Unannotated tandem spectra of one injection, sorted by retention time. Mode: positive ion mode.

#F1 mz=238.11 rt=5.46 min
164.0005 | 52; 177.9113 | 57; 192.0058 | 778; 194.0935 | 77; 210.0948 | 72; 220.0887 | 999; 221.0173 | 152

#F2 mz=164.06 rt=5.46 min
58.0227 | 583; 72.9478 | 88; 81.1077 | 94; 83.0698 | 172; 87.0516 | 306; 89.9529 | 163; 90.8614 | 47; 101.0155 | 98; 106.9546 | 108; 112.9457 | 129; 118.9186 | 65; 120.8460 | 144; 122.8779 | 100; 135.9317 | 232; 137.0437 | 126; 145.9897 | 171; 146.9378 | 999; 154.9098 | 110

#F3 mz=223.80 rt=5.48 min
102.1241 | 159; 102.9868 | 72; 147.9792 | 411; 148.9955 | 353; 150.0840 | 436; 162.9825 | 136; 164.0816 | 80; 165.1083 | 111; 177.0265 | 134; 178.0156 | 433; 179.1113 | 109; 180.0719 | 113; 180.9621 | 114; 181.9537 | 78; 182.8845 | 90; 195.0227 | 86; 196.1137 | 81; 205.0579 | 799; 206.0298 | 999; 206.9533 | 141; 209.0601 | 114

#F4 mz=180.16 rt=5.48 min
134.0089 | 167; 136.0174 | 138; 138.0445 | 62; 151.9155 | 57; 161.9342 | 999; 163.1277 | 201

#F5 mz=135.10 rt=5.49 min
72.9319 | 426; 88.8763 | 999; 116.9664 | 580

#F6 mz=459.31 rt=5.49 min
397.3605 | 72; 398.2634 | 52; 413.0600 | 90; 414.1154 | 82; 415.0887 | 154; 416.3091 | 53; 423.0607 | 198; 423.9481 | 108; 441.0353 | 999; 442.1361 | 425; 450.6860 | 48

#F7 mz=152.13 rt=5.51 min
82.9002 | 52; 95.9837 | 55; 109.9437 | 250; 111.0343 | 132; 123.9851 | 242; 124.9055 | 80; 134.0146 | 344; 134.9768 | 999

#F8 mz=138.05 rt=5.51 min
68.8811 | 87; 84.1172 | 125; 95.9949 | 642; 97.0286 | 299; 110.1195 | 301; 110.8443 | 275; 119.9378 | 999; 121.0371 | 555; 123.0970 | 43

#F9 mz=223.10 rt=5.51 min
72.9568 | 67; 102.0805 | 320; 102.9523 | 40; 147.9599 | 999; 148.9730 | 283; 162.1527 | 90; 162.9910 | 129; 164.1338 | 114; 176.1686 | 48; 177.0171 | 259; 178.0996 | 565; 179.0862 | 145; 180.0544 | 104; 181.1339 | 118; 191.1339 | 57; 195.0663 | 133; 204.0658 | 374; 205.0997 | 868; 206.0671 | 159; 207.2363 | 45

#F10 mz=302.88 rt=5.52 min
180.0918 | 93; 198.9760 | 42; 214.1924 | 41; 220.0559 | 44; 222.1400 | 42; 229.1794 | 70; 234.0417 | 45; 238.0788 | 42; 239.8073 | 74; 241.0476 | 67; 242.0566 | 101; 243.2125 | 148; 256.0468 | 103; 257.1174 | 153; 258.1375 | 179; 259.1158 | 124; 260.2481 | 60; 266.1433 | 54; 267.1759 | 99; 270.0515 | 41; 272.1336 | 56; 274.1212 | 66; 275.1337 | 103; 284.0856 | 724; 285.0113 | 999; 286.1294 | 105

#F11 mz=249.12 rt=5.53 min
136.0288 | 76; 187.1133 | 53; 187.9466 | 55; 189.1591 | 185; 189.9375 | 48; 201.9809 | 43; 203.1505 | 414; 204.1223 | 185; 205.0862 | 105; 206.1226 | 70; 206.9578 | 117; 219.0856 | 73; 221.0560 | 102; 230.1006 | 129; 230.9773 | 999; 232.0857 | 218; 234.9475 | 40; 240.0078 | 63

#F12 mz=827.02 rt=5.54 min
254.0304 | 124; 348.9292 | 156; 380.4453 | 99; 468.2010 | 98; 472.9148 | 487; 499.1465 | 161; 516.1153 | 134; 521.2604 | 292; 528.2361 | 159; 544.2839 | 148; 589.7590 | 163; 593.9467 | 91; 597.1412 | 130; 604.2947 | 288; 606.6185 | 112; 628.9462 | 91; 676.9867 | 145; 679.0905 | 324; 683.1986 | 274; 707.6625 | 117; 725.9257 | 103; 737.3170 | 174; 769.5905 | 135; 772.2110 | 96; 773.0687 | 250; 774.2449 | 224; 780.8954 | 432; 783.0548 | 216; 791.0073 | 214; 791.5287 | 326; 792.2604 | 131; 793.9725 | 707; 808.0266 | 999; 808.8112 | 725; 809.4032 | 490; 817.4006 | 443

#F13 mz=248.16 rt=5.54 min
136.0677 | 55; 148.1659 | 68; 159.0556 | 61; 160.0116 | 45; 172.1908 | 46; 175.1806 | 59; 176.1237 | 45; 177.1184 | 106; 186.0670 | 44; 188.2143 | 98; 189.1425 | 152; 189.9432 | 48; 201.1235 | 67; 202.1400 | 193; 203.0490 | 451; 204.0926 | 180; 206.0261 | 74; 210.0822 | 45; 216.1157 | 65; 219.0295 | 108; 220.0521 | 158; 230.0562 | 999; 230.9630 | 295; 233.0848 | 52

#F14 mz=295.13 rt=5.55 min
179.1732 | 77; 231.1607 | 62; 233.0595 | 66; 234.0373 | 67; 235.1492 | 74; 248.1864 | 42; 249.2075 | 171; 250.1472 | 132; 251.2370 | 113; 259.1874 | 57; 260.0875 | 68; 276.1915 | 140; 277.1331 | 999; 278.2012 | 128

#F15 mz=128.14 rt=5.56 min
71.9869 | 86; 82.9187 | 225; 86.0673 | 55; 100.0204 | 61; 101.0703 | 126; 109.8981 | 97; 111.0091 | 999

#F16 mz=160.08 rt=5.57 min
57.9851 | 105; 97.9934 | 180; 99.9379 | 82; 113.9540 | 50; 116.0264 | 82; 141.9613 | 999; 143.0281 | 79

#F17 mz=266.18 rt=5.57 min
180.1060 | 55; 192.1681 | 55; 206.1806 | 123; 220.0939 | 133; 221.1194 | 46; 222.0410 | 185; 224.2290 | 45; 230.2022 | 118; 234.1420 | 51; 238.1229 | 78; 248.1284 | 999; 249.0658 | 161

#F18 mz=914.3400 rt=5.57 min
318.1898 | 80; 402.1711 | 178; 412.0833 | 279; 503.7031 | 137; 510.0569 | 73; 564.0850 | 106; 625.9133 | 167; 627.2010 | 68; 646.3587 | 78; 693.4310 | 196; 722.0477 | 370; 731.2165 | 71; 746.7996 | 298; 765.0834 | 56; 790.9680 | 56; 816.1951 | 63; 825.3729 | 141; 851.5293 | 121; 852.4589 | 999; 870.4209 | 309; 871.4004 | 426; 878.1505 | 138; 884.4739 | 284; 885.3334 | 52; 892.2839 | 224; 894.9543 | 97; 895.6917 | 963; 896.4017 | 346

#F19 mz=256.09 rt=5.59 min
75.9105 | 55; 84.0510 | 59; 101.9334 | 634; 103.0147 | 95; 150.0012 | 999; 164.0107 | 48; 179.9992 | 48; 180.9645 | 65; 181.9935 | 982; 184.1230 | 42; 195.1161 | 45; 196.1298 | 122; 200.1918 | 67; 209.1871 | 89; 210.0976 | 169; 211.1338 | 109; 212.0261 | 409; 213.0769 | 57; 214.0894 | 42; 220.0755 | 53; 222.0203 | 43; 227.0291 | 62; 227.9740 | 55; 237.0956 | 230; 238.0766 | 769; 239.0812 | 159

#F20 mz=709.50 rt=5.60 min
223.1639 | 65; 265.2853 | 43; 303.9550 | 106; 312.9227 | 44; 354.2691 | 182; 358.0286 | 44; 382.3622 | 52; 385.4479 | 135; 419.2328 | 68; 423.2312 | 111; 480.3279 | 57; 481.4030 | 112; 545.2140 | 112; 551.9219 | 84; 579.1854 | 94; 582.5110 | 102; 604.5113 | 75; 621.0912 | 47; 625.0975 | 50; 628.2265 | 238; 629.9738 | 95; 632.2614 | 64; 646.8785 | 163; 656.2513 | 51; 663.3997 | 50; 664.1274 | 198; 665.2968 | 196; 668.9927 | 69; 672.8337 | 56; 674.0893 | 68; 681.0083 | 67; 691.0402 | 999; 692.0438 | 835

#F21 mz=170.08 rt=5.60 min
109.9387 | 101; 111.0472 | 92; 112.0632 | 63; 124.0185 | 203; 127.0814 | 79; 127.9841 | 533; 137.9386 | 44; 142.0736 | 145; 152.0058 | 999; 153.0320 | 174

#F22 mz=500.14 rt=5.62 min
392.0854 | 103; 412.9732 | 45; 424.2399 | 42; 437.1327 | 61; 438.2737 | 101; 454.1223 | 89; 455.2989 | 98; 456.1213 | 234; 464.0962 | 163; 464.9377 | 181; 468.1450 | 91; 472.3293 | 48; 481.1370 | 164; 482.0889 | 999; 483.0092 | 417

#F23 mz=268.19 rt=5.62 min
190.1260 | 68; 196.1578 | 49; 208.0893 | 94; 222.0651 | 140; 223.0249 | 75; 224.0619 | 86; 232.0647 | 86; 250.0759 | 999; 251.0584 | 131

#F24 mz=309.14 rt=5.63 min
234.2156 | 51; 246.1716 | 41; 247.1479 | 75; 249.1680 | 74; 250.1862 | 44; 263.0959 | 149; 264.1631 | 173; 265.1328 | 117; 266.2157 | 53; 272.1400 | 42; 273.0577 | 94; 281.0906 | 44; 290.1514 | 198; 291.0802 | 999; 292.1530 | 171; 309.1366 | 210

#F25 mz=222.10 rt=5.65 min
87.9947 | 58; 101.9888 | 241; 130.0383 | 58; 148.0143 | 999; 158.0101 | 40; 178.0961 | 88; 179.9933 | 108; 203.0966 | 60; 204.0537 | 402

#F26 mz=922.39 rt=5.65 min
302.1635 | 135; 391.2853 | 56; 444.9575 | 58; 534.1906 | 151; 630.0635 | 88; 701.2563 | 47; 719.3138 | 999; 886.6133 | 41; 904.0540 | 96

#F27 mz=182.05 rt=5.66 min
85.9914 | 166; 111.9753 | 62; 122.0228 | 53; 123.0692 | 46; 133.9819 | 73; 135.9832 | 133; 136.8963 | 75; 137.8886 | 60; 139.0581 | 96; 139.9512 | 508; 150.0421 | 155; 154.0300 | 248; 159.9633 | 94; 163.1185 | 67; 164.0149 | 999; 165.0346 | 210; 167.1814 | 45; 173.0526 | 49

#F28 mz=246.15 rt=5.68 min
84.1146 | 58; 107.9929 | 84; 120.0447 | 178; 159.9944 | 49; 172.1339 | 54; 184.0063 | 51; 186.0136 | 163; 187.0507 | 80; 200.0621 | 178; 202.1503 | 319; 203.0765 | 42; 204.0818 | 122; 205.1100 | 300; 209.9816 | 66; 214.1278 | 58; 214.8958 | 54; 218.0463 | 95; 228.0917 | 647; 229.0732 | 190; 231.0793 | 999; 232.2139 | 40

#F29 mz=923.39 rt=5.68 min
302.0706 | 158; 390.9560 | 88; 445.0013 | 51; 532.2023 | 52; 533.8000 | 70; 613.3102 | 45; 630.2085 | 253; 719.2907 | 999; 720.1659 | 356; 904.2629 | 59; 905.1240 | 164

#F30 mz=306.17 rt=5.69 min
217.0531 | 45; 232.2645 | 44; 242.1597 | 74; 244.1726 | 147; 245.2079 | 69; 246.1157 | 104; 247.2709 | 55; 248.1272 | 58; 260.0782 | 167; 261.1261 | 124; 262.1211 | 202; 263.1709 | 96; 264.2150 | 69; 270.1884 | 106; 271.1377 | 157; 274.2542 | 111; 277.2673 | 55; 278.2929 | 94; 287.2538 | 64; 288.0979 | 999; 289.0921 | 655

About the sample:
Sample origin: Spheciospongia vesparium
MS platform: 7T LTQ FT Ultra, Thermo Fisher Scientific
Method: reverse phase LC, positive ESI, FT-ICR
Material: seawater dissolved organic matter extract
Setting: near-shore hard bottom reef
Treatment: exhalent seawater
Data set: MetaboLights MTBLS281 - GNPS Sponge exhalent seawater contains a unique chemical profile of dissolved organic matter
